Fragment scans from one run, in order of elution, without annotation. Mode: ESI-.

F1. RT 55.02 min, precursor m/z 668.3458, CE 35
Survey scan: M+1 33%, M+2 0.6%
225.2463 2
243.0849 12
250.0718 3
259.2046 9
261.0837 100
276.1533 65
347.3069 24
362.3004 3
390.8401 4
408.2330 33
423.8030 3
424.4367 12
494.4072 3
502.7088 2
509.4813 5
538.1661 5
555.4415 14
624.4652 8
632.5380 3
646.5247 3
649.7332 6
650.4186 8

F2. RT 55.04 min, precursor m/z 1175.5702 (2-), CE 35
957.5391 100
958.4994 96
959.5925 30
1132.5369 3
1158.6555 9
1393.7367 81
1394.5809 79
1395.6600 52

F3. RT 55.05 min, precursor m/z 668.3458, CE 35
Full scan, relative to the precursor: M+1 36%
232.1790 3
243.2425 6
259.1786 8
261.2246 100
276.1051 58
277.1475 4
347.1981 17
362.2950 4
391.3289 6
408.3571 27
424.4307 6
494.3236 2
538.4481 4
555.4796 12
624.5917 8
632.3640 5
636.3034 2
650.5599 7

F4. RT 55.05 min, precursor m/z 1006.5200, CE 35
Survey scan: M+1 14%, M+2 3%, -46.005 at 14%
583.6824 14
621.7909 10
646.9982 16
658.6547 12
665.3434 21
666.7043 15
728.5912 17
858.4530 22
877.5626 11
900.7101 12
909.4241 18
930.5509 10
944.5045 53
961.5933 31
962.6980 46
970.3127 19
975.7097 41
978.6877 35
983.2874 19
987.9088 100
988.6648 21
991.4972 10

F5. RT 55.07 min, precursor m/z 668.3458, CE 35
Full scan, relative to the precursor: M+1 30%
243.1400 8
259.1425 8
261.2115 100
276.2017 61
277.2365 2
347.2432 19
362.2839 3
391.3148 11
408.2842 30
424.4037 8
503.5048 2
509.4301 2
520.3437 2
538.4050 3
555.3726 18
624.3527 16
632.4800 8
650.2955 6
659.1082 2

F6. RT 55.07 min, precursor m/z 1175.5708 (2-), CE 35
1132.6570 3
1158.7185 4
1995.1078 100

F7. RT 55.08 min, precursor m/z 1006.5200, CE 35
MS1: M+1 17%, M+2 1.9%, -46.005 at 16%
537.3177 9
556.3101 11
596.6478 19
615.4701 10
687.6943 11
714.6823 20
744.6780 10
760.2498 10
841.7952 11
842.7535 12
844.0990 9
926.7631 14
934.8887 22
946.6111 13
961.6309 17
962.5693 61
975.4033 11
976.5422 27
984.0632 62
987.3475 31
988.5430 100
989.6099 9

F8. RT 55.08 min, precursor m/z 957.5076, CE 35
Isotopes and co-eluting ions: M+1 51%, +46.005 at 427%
454.3784 9
473.3914 13
474.4303 20
475.5358 6
541.5081 17
542.4623 38
543.6061 13
614.4505 21
615.5027 19
631.7140 22
632.4877 37
633.4670 18
750.4986 40
751.5215 18
768.3824 10
811.6825 6
812.5612 15
813.5027 9
896.4323 51
897.4963 27
940.4946 100
941.4499 52

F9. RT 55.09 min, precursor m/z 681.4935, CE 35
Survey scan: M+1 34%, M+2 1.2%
193.1628 3
210.0825 3
323.3493 62
337.3732 2
341.3974 100
454.4176 10
455.4518 6
469.5481 12
506.5770 3
550.5934 3
568.5678 9
580.4576 3
581.4383 3
637.4910 10
663.4827 5

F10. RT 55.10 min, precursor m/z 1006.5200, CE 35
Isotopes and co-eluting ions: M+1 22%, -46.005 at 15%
467.1075 15
496.4360 24
502.5032 14
556.2933 21
648.3041 17
666.5745 26
681.6275 15
779.7915 17
812.3380 17
830.0243 12
832.6014 27
875.6912 19
877.3951 28
890.6212 13
894.4277 41
962.2811 45
962.9775 21
966.8693 25
975.9784 25
987.6410 37
988.5752 100
989.4900 17

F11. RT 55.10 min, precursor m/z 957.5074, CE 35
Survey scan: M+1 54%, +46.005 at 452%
454.5002 8
473.3652 19
474.4355 25
475.5413 7
541.4866 20
542.5580 35
543.4911 16
614.4160 17
615.3968 21
631.4324 22
632.4993 45
633.6397 14
749.7539 8
750.5462 33
751.6008 17
768.6480 11
812.6489 15
813.6949 10
896.4807 45
897.5100 31
940.4748 100
941.5214 54

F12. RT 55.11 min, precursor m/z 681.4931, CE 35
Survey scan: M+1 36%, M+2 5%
193.1476 2
207.2156 2
210.2140 3
323.3017 65
337.2751 3
341.3057 100
355.2972 5
356.3267 6
454.4254 14
455.4613 8
469.3589 13
506.5470 2
550.5219 2
568.4982 9
580.4371 5
581.4005 2
637.5368 11
663.3668 3

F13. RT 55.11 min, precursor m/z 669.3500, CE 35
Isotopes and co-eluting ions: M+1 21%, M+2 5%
232.1398 3
243.1199 8
259.2141 7
261.1418 100
262.1418 12
276.0877 55
277.2108 10
347.2440 15
348.3413 3
391.2119 7
408.2641 27
409.3692 5
424.3953 7
503.4490 3
538.2788 3
555.3238 13
556.3906 3
624.3952 8
625.4599 4
632.3179 4
650.3354 7
651.4780 4

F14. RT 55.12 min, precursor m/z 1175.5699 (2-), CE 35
744.7317 3
957.4894 54
958.5756 100
959.5909 94
960.6017 16
974.6278 3
987.7949 2
1011.6472 2
1015.4697 4
1067.3151 4
1069.4995 3
1133.4033 6
1135.6311 2
1143.2136 3
1147.3164 3
1157.9080 3
1159.4373 30
1393.6942 36
1394.5940 74
1395.5756 84
1396.5214 46

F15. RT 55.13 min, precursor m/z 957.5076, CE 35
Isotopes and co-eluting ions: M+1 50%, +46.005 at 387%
454.3864 9
473.4703 15
474.4504 17
475.4449 7
541.4781 20
542.5286 28
543.5219 10
614.3077 12
615.4330 19
631.5628 15
632.4722 30
633.4694 11
749.4906 7
750.4446 32
751.6064 14
768.6460 10
812.5336 12
813.5706 7
896.5275 47
897.5420 26
940.4616 100
941.5504 49

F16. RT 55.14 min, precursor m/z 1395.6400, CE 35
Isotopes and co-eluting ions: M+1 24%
877.4274 7
878.4695 12
968.4786 10
1010.4303 7
1044.5470 9
1052.5912 8
1170.4568 10
1187.6697 10
1188.6257 44
1205.6979 9
1206.5909 43
1230.5078 20
1232.5820 9
1247.8967 20
1248.5688 52
1289.9879 7
1290.6161 15
1334.5355 56
1351.6115 11
1352.5974 100
1353.7087 10
1376.5310 23

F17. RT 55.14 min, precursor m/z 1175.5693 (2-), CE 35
743.4231 11
792.4603 14
846.6039 8
957.5934 56
958.4993 41
959.4956 65
960.5043 25
966.5979 15
972.7281 10
974.6364 9
1009.1423 8
1049.6985 9
1062.5812 15
1134.6121 12
1135.5699 14
1146.5061 13
1158.8557 86
1159.7015 15
1393.6074 29
1394.5917 100
1395.6078 59
1396.6144 68

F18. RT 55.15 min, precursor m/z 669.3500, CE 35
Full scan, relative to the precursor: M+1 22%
232.1414 3
243.1561 9
259.1721 8
261.1393 100
262.2198 11
276.1431 53
277.1792 9
347.2034 14
362.3874 3
391.3453 8
392.2642 3
408.2893 24
409.3879 5
424.4137 7
509.4150 3
555.4017 10
556.4420 5
624.4547 9
625.5274 4
632.3461 5
650.4199 7
651.4288 4

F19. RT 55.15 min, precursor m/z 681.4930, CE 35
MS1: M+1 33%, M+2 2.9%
193.1998 4
228.2648 3
243.2003 3
323.3608 63
337.2556 3
341.2728 100
355.3439 6
356.4111 4
436.4556 2
454.4487 13
455.4698 6
469.5010 12
506.5060 3
550.5369 3
568.4527 9
580.3881 4
637.6519 13

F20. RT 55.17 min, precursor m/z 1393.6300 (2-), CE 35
835.3817 6
877.4944 14
881.5525 5
923.4253 6
949.4943 6
967.5616 9
991.4821 7
1009.5243 8
1025.5925 12
1033.3844 6
1043.4480 14
1051.4572 8
1169.5671 15
1187.6206 50
1205.5698 51
1229.4620 12
1231.5891 9
1247.4651 62
1289.5011 23
1333.4996 54
1351.6123 100
1375.4055 25

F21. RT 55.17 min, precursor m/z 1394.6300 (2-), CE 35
835.5090 8
877.5070 24
967.4302 12
1025.4938 8
1033.3710 14
1043.6307 11
1169.5034 17
1187.5228 43
1188.5906 20
1205.6006 52
1206.7096 17
1229.5183 19
1231.5730 12
1247.5466 66
1248.6205 15
1289.4641 21
1290.4656 14
1333.5085 41
1334.4888 25
1351.5461 100
1352.5247 46
1375.5854 22

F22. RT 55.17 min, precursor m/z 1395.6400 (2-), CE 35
878.5044 16
968.4871 12
1034.4677 7
1044.4524 8
1052.5015 10
1170.4232 13
1187.7722 13
1188.5477 35
1189.5314 8
1205.9081 17
1206.5660 41
1230.5509 12
1247.7070 12
1248.4807 49
1249.6130 9
1290.4476 13
1334.5586 46
1335.6449 10
1351.4163 10
1352.5414 100
1353.5455 21
1376.4703 25

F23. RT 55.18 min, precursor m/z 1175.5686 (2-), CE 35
957.5426 84
958.5548 95
959.5193 45
960.5983 3
1158.7256 4
1393.5570 39
1394.5685 100
1395.5906 78
1396.5127 7

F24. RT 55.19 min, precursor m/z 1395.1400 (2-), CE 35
877.4501 9
878.5022 12
968.6216 11
1026.5479 10
1034.3848 9
1052.5568 6
1170.4839 12
1187.7545 14
1188.5765 40
1205.6981 10
1206.4951 46
1230.4783 9
1232.5370 10
1247.7826 13
1248.6628 59
1290.4471 11
1333.8787 10
1334.5564 45
1351.7349 20
1352.6338 100
1353.6743 11
1376.5009 19

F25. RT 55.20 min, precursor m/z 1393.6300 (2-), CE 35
673.4414 5
835.6157 5
877.5731 13
881.5170 5
949.4261 5
967.5092 14
991.3253 6
1009.4235 8
1025.5134 13
1033.5245 7
1043.5464 15
1051.5374 8
1169.5186 14
1187.5660 43
1205.6301 64
1229.4924 22
1231.7814 7
1247.4789 73
1289.5051 21
1333.5144 56
1351.5222 100
1375.4603 21

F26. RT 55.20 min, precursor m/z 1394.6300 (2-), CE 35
877.4750 18
967.3815 12
1025.4872 11
1043.5239 9
1169.5891 14
1187.5458 38
1188.5137 33
1205.5969 54
1206.6085 30
1229.4963 9
1230.5054 11
1247.5115 48
1248.4890 38
1289.5095 24
1290.4412 20
1333.5898 43
1334.5088 32
1351.5061 100
1352.4797 58
1375.4998 20
1376.4213 15
1435.5212 11

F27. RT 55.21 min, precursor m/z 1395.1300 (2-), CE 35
877.4907 10
878.4992 19
968.3915 11
1026.4564 12
1052.5886 9
1170.5483 12
1187.7053 14
1188.5889 50
1205.5974 9
1206.5588 38
1230.5829 17
1232.4822 9
1247.4674 13
1248.5156 43
1290.6326 19
1333.7747 15
1334.6479 51
1351.7115 38
1352.5394 100
1353.6245 10
1376.4817 26
1983.2053 22

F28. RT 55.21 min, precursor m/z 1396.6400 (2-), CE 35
878.5916 11
879.5536 12
969.5450 13
1045.6163 8
1171.5867 17
1188.8113 16
1189.6302 45
1205.7002 8
1206.8043 17
1207.6279 52
1231.4404 26
1233.5173 9
1249.3872 92
1290.7532 8
1291.5140 22
1334.7854 10
1335.5710 57
1336.5956 9
1353.0072 30
1353.6108 100
1354.5848 16
1377.5400 30

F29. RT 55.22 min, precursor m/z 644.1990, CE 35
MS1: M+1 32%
204.1386 15
211.8784 68
269.1731 31
316.1938 45
362.7425 21
431.2683 32
443.1287 11
453.2217 15
465.2418 16
468.1796 17
480.4673 30
512.2422 18
515.3604 43
553.4060 22
564.6387 24
569.4012 19
572.7010 16
582.7064 14
599.5320 31
600.3293 18
613.0414 23
626.1248 100

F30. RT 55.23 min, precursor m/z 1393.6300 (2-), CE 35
781.4866 6
835.6545 6
877.5825 10
925.4530 4
967.5500 10
991.4403 6
1009.5710 8
1025.5708 9
1033.4307 4
1043.6166 8
1051.5652 8
1169.6206 11
1187.5942 50
1205.5748 51
1229.5887 12
1231.5457 12
1247.4972 64
1289.4769 21
1291.6616 5
1333.5972 59
1351.6111 100
1375.3745 23

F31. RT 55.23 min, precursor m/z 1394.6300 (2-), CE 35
877.4785 25
878.5065 15
967.5530 19
1033.2990 11
1051.5155 11
1169.5997 12
1187.5417 55
1188.5146 28
1205.5074 54
1206.6012 45
1229.4680 13
1231.5435 11
1247.4766 70
1248.4979 49
1289.5303 22
1290.5415 17
1333.5253 42
1334.5403 45
1351.5756 100
1352.6211 97
1375.5393 28
1376.6271 17

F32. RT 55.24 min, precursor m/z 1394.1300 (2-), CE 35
817.4076 6
835.5465 6
877.6389 17
967.5243 13
1009.5272 7
1025.4694 10
1033.3760 9
1043.5500 12
1051.4628 12
1169.4575 13
1187.5879 46
1205.5144 50
1229.5498 12
1231.5514 8
1247.4717 51
1289.4688 18
1291.5793 5
1333.5343 38
1351.6006 100
1375.5331 15
1435.3016 5
1965.1112 13

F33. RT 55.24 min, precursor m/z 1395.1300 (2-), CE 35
877.6053 19
878.5190 12
1026.6154 9
1034.4816 8
1044.5889 10
1170.5339 15
1187.6301 18
1188.6494 40
1205.7148 19
1206.6082 37
1230.4702 17
1232.4365 8
1247.4816 16
1248.5521 48
1290.4944 12
1333.6255 15
1334.6448 42
1351.5931 34
1352.5797 100
1353.6711 7
1376.6086 16
1435.3969 10

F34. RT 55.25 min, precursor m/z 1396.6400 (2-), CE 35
878.6072 8
879.5610 9
969.4904 8
1027.4144 7
1053.6274 6
1171.5208 14
1188.7869 18
1189.5763 35
1206.7426 15
1207.5527 39
1208.6038 7
1231.5293 16
1233.5571 6
1248.4823 12
1249.5010 65
1291.5168 20
1334.7480 10
1335.6096 49
1352.8970 21
1353.6301 100
1354.5586 16
1377.4409 27

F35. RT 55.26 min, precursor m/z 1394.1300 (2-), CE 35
781.5273 6
817.4912 8
835.5067 9
877.4406 18
967.4327 13
991.5093 7
1009.4918 5
1025.5432 9
1033.2802 9
1043.6132 11
1051.5742 10
1169.5543 19
1187.5049 44
1205.5037 39
1229.5691 16
1231.5376 11
1247.4897 50
1289.5906 19
1333.4994 42
1351.5065 100
1375.4014 28
1970.5944 10

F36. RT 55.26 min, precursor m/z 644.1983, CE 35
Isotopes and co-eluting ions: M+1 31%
212.0107 48
268.1616 23
269.1354 68
316.1964 32
399.6953 28
430.4781 41
473.1642 15
477.0829 19
481.4611 28
484.2113 36
494.3854 20
514.4703 32
528.1812 20
538.3931 21
544.7203 20
555.3957 36
598.5464 54
599.5686 84
601.6569 17
613.7216 51
625.3976 100
626.4140 23

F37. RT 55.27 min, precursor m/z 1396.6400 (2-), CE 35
878.5025 8
879.4947 12
968.5654 8
1027.5787 11
1053.4298 8
1171.6385 14
1188.7288 12
1189.5431 44
1206.7356 18
1207.5476 52
1231.5101 22
1248.7666 17
1249.5278 62
1291.4926 19
1333.7399 7
1334.9263 13
1335.5867 48
1336.6429 10
1352.9163 28
1353.6061 100
1354.5635 18
1377.4441 31

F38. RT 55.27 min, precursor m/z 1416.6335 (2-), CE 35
523.1552 3
565.5215 4
985.8875 2
994.8225 2
1195.5601 4
1241.9263 8
1295.8184 3
1301.6958 2
1329.5988 4
1333.1532 2
1357.4656 4
1372.7620 5
1373.7808 4
1386.0629 3
1389.6748 4
1395.7275 7
1396.6473 7
1398.3955 16
1399.2687 8
1399.8970 4
1929.2494 100
1973.8153 7

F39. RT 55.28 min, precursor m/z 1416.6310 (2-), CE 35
565.0795 12
666.7896 11
833.9635 9
1098.1194 17
1139.6699 13
1235.6339 11
1241.6425 61
1255.7567 10
1301.3014 16
1313.2493 12
1330.7734 11
1355.5428 24
1357.4879 43
1373.6765 32
1375.5284 17
1381.7561 14
1387.1528 23
1397.8447 11
1398.7683 100
1399.7456 43
1401.9137 26
1874.4750 8

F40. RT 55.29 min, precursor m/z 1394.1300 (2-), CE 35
791.4269 5
817.5214 6
877.5076 20
967.5104 8
991.4839 5
1009.5651 7
1025.3904 10
1033.4246 8
1043.3878 9
1051.4808 9
1169.5176 14
1187.5398 45
1205.5679 53
1229.4059 18
1231.7061 9
1247.5645 55
1289.5330 14
1291.3790 5
1333.5111 35
1351.5535 100
1375.4802 23
1435.3658 5

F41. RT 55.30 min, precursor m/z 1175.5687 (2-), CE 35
957.5920 95
1153.4539 2
1157.4957 4
1160.5142 2
1393.6183 100

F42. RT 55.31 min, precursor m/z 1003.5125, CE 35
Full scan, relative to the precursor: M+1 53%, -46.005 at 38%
312.1241 4
528.1182 7
613.4061 7
639.3994 5
733.7045 5
752.4914 28
778.3958 6
782.3724 6
815.9220 8
857.2725 6
889.4750 5
892.3239 6
940.6976 5
942.6798 8
944.3792 4
951.3860 5
959.5188 14
960.5255 25
969.2886 17
974.6101 58
986.3901 100
987.2231 5

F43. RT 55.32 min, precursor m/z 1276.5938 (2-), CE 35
1117.5430 5
1159.5378 100
1160.5537 6
1201.4766 4
1351.5833 4
1393.5123 81
1394.4987 7
1435.5123 3

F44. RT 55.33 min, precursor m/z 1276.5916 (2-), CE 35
1117.5431 3
1159.5146 100
1160.6135 6
1201.4368 3
1351.5442 5
1393.5021 90
1394.6497 7
1435.5861 3

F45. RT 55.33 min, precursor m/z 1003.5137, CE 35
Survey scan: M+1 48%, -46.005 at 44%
292.1833 9
455.3164 17
542.3856 10
557.7457 25
558.3953 11
646.6398 12
723.6017 20
758.5179 11
818.6656 11
823.7123 10
825.2842 9
941.2247 13
944.9686 17
958.4099 32
959.5684 23
963.5961 10
967.7299 12
972.5427 59
973.5201 79
984.8428 46
985.4990 100
986.3103 28

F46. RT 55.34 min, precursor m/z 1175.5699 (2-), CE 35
957.5298 100
999.5454 6
1131.6656 2
1132.6268 2
1157.6294 12
1159.5476 6
1160.6145 8
1393.0404 9
1393.6949 93

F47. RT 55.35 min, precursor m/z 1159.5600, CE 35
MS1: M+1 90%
473.3865 4
587.4838 3
605.5940 4
631.5328 5
719.5173 8
749.4951 5
763.4887 13
767.6675 3
851.4800 7
863.3861 6
869.5680 5
871.5452 8
881.5493 8
907.3419 10
925.5778 23
949.4849 10
967.4491 41
995.5522 8
1009.5964 25
1013.4774 20
1099.5071 77
1117.5065 100

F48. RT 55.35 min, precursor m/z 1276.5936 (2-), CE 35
1117.5488 5
1159.5681 100
1160.5566 37
1201.4016 3
1351.6023 5
1352.6794 3
1393.5648 83
1394.5540 43
1435.4774 4
1996.1364 21

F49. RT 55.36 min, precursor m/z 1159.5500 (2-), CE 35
605.6306 6
631.5339 5
719.4740 6
749.4285 3
763.5338 12
851.5216 5
863.4950 5
869.4041 3
871.5509 5
881.4850 5
907.3756 9
923.4058 6
925.5651 28
949.4526 5
967.5311 43
995.5100 8
1009.4949 21
1013.4640 16
1031.6208 5
1099.4985 70
1117.5876 100
1984.1083 5

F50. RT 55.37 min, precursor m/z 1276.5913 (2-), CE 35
1117.6035 5
1159.5531 100
1160.5713 5
1201.4015 3
1351.5895 6
1393.5372 87
1394.7399 5
1435.4557 3

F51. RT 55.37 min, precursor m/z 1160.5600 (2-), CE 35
719.5814 6
749.5483 7
763.5148 9
764.4547 6
851.3821 7
871.5253 11
907.4846 7
925.5210 23
926.5493 15
949.4624 8
967.4730 47
968.5714 15
995.5298 8
1009.6145 27
1010.6342 7
1013.5303 19
1014.5615 7
1099.4960 83
1100.6050 50
1117.4886 100
1118.6281 57
1201.6250 7

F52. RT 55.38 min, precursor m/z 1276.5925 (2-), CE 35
627.3094 11
797.6572 13
852.9194 5
869.9977 11
983.3777 9
1114.8132 21
1159.5300 100
1201.4172 7
1225.3124 46
1232.7317 49
1255.6646 30
1258.6906 21
1393.0330 22
1393.7509 91
1433.4938 8
1821.6259 6
1896.3751 6
1912.6561 5
1954.0066 12
1998.9987 6

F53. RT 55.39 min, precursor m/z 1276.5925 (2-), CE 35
1117.5190 3
1118.5203 2
1159.5726 100
1160.6202 39
1201.4727 3
1351.5840 4
1393.5468 79
1394.6395 39
1435.4452 2

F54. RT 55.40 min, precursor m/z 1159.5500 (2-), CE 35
473.5353 4
587.4417 6
605.4855 5
631.4307 3
719.5369 8
749.4932 5
763.5064 10
851.6042 8
863.4362 4
869.6188 4
871.5265 11
881.6606 6
907.5068 7
925.5687 27
949.5845 6
967.4988 47
995.4680 8
1009.4536 24
1013.5447 19
1099.5050 81
1117.5547 100
1997.4869 11

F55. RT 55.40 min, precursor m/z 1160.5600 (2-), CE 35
473.4999 5
605.3595 7
719.4487 5
749.2687 5
763.5626 11
871.3853 6
907.4229 8
925.5457 23
926.4943 11
949.5985 8
967.4406 53
968.5253 22
995.5220 10
1009.5610 24
1010.5354 9
1013.5574 15
1014.5854 6
1031.5298 6
1099.5050 66
1100.5708 34
1117.5358 100
1118.5710 43

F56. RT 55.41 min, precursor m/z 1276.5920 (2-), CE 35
590.9188 6
1107.8323 13
1121.7589 2
1144.9061 9
1159.4675 100
1160.8469 5
1177.8777 3
1215.5999 5
1241.6654 3
1246.1167 4
1258.9763 4
1349.3251 2
1391.7570 2
1393.5574 42
1930.3958 13
1951.5011 7
1955.2278 5
1958.2867 3
1968.9493 2
1995.3783 5

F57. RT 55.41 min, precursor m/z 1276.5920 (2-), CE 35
1117.5604 4
1159.5569 100
1160.5233 35
1201.5177 2
1351.5769 5
1393.5474 85
1394.5272 37

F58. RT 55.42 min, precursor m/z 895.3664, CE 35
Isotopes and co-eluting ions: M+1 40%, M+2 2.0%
607.4720 6
687.3389 20
877.3427 100

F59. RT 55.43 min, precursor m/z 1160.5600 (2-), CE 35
719.4914 12
749.4963 7
763.3760 16
764.4142 7
851.5930 8
871.5527 12
881.5026 8
907.4043 10
925.4082 30
926.5040 15
967.4589 55
968.6082 28
995.4453 14
1009.4519 29
1010.4812 17
1013.5405 21
1014.5496 12
1031.5669 8
1099.5083 90
1100.6693 49
1117.5010 100
1118.5259 69

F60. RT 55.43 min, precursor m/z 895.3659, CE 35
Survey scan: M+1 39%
607.4491 6
687.3691 19
877.3205 100

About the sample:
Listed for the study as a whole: food metagenome, blank sample
MS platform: LTQ-FT (Thermo Fisher Scientific)
Sample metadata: food: Natto; organism: food metagenome
Data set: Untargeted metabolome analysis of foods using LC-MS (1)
